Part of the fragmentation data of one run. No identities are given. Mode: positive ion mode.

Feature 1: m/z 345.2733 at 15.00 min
[99.0415,2]
[226.2195,2]
[247.1618,1]
[256.9283,3]
[281.1771,3]
[297.0745,1]
[297.1880,1]
[303.8716,3]
[309.2190,1]
[312.9252,1]
[313.0219,1]
[313.0982,1]
[313.1821,8]
[313.2038,8]
[313.8357,1]
[326.9015,3]
[327.2097,1]
[328.2124,3]
[328.2439,3]
[330.0195,2]
[330.0529,2]
[345.2729,100]

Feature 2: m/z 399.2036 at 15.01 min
[69.0323,12]
[71.0819,16]
[80.9461,13]
[84.9572,26]
[95.0837,15]
[197.1239,11]
[262.9442,14]
[263.2165,12]
[290.2596,12]
[335.1510,100]
[339.3450,12]
[351.1313,23]
[353.0372,25]
[353.1551,15]
[360.6657,13]
[366.9456,16]
[367.0976,27]
[367.1468,11]
[367.1780,46]
[367.8011,14]
[385.1885,20]
[399.2039,23]

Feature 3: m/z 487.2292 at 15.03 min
[57.0708,4]
[60.0783,2]
[97.0641,1]
[142.9361,2]
[157.0403,1]
[220.2082,2]
[319.1148,2]
[328.1282,2]
[331.1862,1]
[357.1107,1]
[357.1443,9]
[375.1712,11]
[399.1718,1]
[407.2844,1]
[419.3886,1]
[423.3071,1]
[431.2321,3]
[432.9585,1]
[437.3562,4]
[446.0681,1]
[455.2328,1]
[487.2297,100]

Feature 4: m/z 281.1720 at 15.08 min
[56.9648,90]
[56.9993,4]
[71.0477,71]
[73.0658,8]
[85.0993,57]
[88.9776,56]
[141.1233,18]
[147.1150,16]
[151.0927,31]
[172.0843,24]
[179.0526,12]
[195.0629,20]
[199.0019,24]
[202.9204,30]
[204.9983,53]
[216.9144,24]
[239.2284,48]
[249.1794,100]
[249.2203,5]
[265.0247,37]
[281.1721,98]

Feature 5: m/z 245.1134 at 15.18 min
[110.1048,53]
[116.1136,28]
[116.1279,11]
[122.9902,5]
[123.0708,4]
[131.0021,39]
[134.0940,11]
[135.1146,92]
[138.1035,24]
[155.9052,28]
[155.9315,5]
[168.9227,17]
[181.0630,36]
[182.9016,21]
[183.0122,100]
[190.1172,23]
[213.0044,23]
[213.0524,61]
[228.0372,15]

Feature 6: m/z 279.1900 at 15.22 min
[57.0691,37]
[80.9433,15]
[84.9610,100]
[123.0438,9]
[128.9668,13]
[133.0646,8]
[140.9141,21]
[149.0233,69]
[165.0538,26]
[167.0308,28]
[170.9220,7]
[172.8638,7]
[203.1830,11]
[214.9128,52]
[214.9426,17]
[228.9501,20]
[228.9732,18]
[243.1355,8]
[261.0932,7]
[262.0768,7]
[264.1734,8]
[279.1895,90]

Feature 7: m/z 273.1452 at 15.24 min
[84.9584,100]
[90.9753,29]
[107.0884,42]
[129.0006,15]
[169.1567,26]
[180.1391,24]
[181.9522,14]
[194.9323,57]
[195.1717,23]
[195.8871,20]
[196.1366,13]
[224.9466,23]
[241.1810,16]
[242.0532,25]
[255.0862,19]
[255.2486,30]
[256.1588,10]
[265.1009,5]

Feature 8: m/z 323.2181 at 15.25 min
[80.0215,10]
[160.1238,7]
[186.9799,8]
[189.1238,4]
[191.1065,4]
[192.1845,6]
[201.1588,7]
[226.9044,12]
[240.8884,8]
[240.9462,5]
[243.8457,7]
[258.9738,7]
[265.1744,7]
[291.1926,100]
[293.2780,13]
[296.1842,6]
[304.8979,4]
[318.9876,8]
[323.2194,24]

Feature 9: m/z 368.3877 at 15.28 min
[111.1171,3]
[149.1294,1]
[181.0860,1]
[204.1797,1]
[269.1454,1]
[293.2053,1]
[318.9868,1]
[319.0336,22]
[320.0284,5]
[321.9850,2]
[322.9146,1]
[335.9060,1]
[336.1595,3]
[337.0521,1]
[337.0850,2]
[337.1758,2]
[350.2324,2]
[351.0602,2]
[351.2731,1]
[353.1448,2]
[368.3874,100]

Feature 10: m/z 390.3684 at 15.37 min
[60.0802,3]
[133.0850,3]
[167.0370,2]
[191.0971,2]
[195.1198,3]
[279.1568,10]
[302.0924,3]
[328.9676,2]
[347.8900,4]
[357.7191,3]
[358.1497,5]
[358.2407,6]
[358.3462,2]
[359.1653,5]
[360.3265,2]
[366.1234,8]
[366.3415,10]
[372.1981,2]
[373.1698,2]
[373.7488,6]
[374.7451,10]
[390.3685,100]

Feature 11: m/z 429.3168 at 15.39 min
[58.0616,1]
[340.3409,5]
[351.1305,1]
[365.1453,2]
[365.2551,1]
[366.6530,2]
[369.3816,2]
[379.9915,1]
[383.1532,2]
[383.9898,2]
[396.4064,2]
[396.8846,2]
[396.9276,3]
[397.1389,5]
[397.1696,3]
[397.3030,1]
[397.9033,4]
[398.1390,3]
[398.1771,3]
[411.1475,1]
[414.1525,1]
[429.3167,100]

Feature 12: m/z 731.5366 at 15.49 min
[124.9994,7]
[184.0732,100]
[185.0763,15]
[453.4714,6]
[626.6804,7]
[731.5385,12]

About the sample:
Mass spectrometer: 6545 Q-TOF LC/MS
This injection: run type: blank
Project: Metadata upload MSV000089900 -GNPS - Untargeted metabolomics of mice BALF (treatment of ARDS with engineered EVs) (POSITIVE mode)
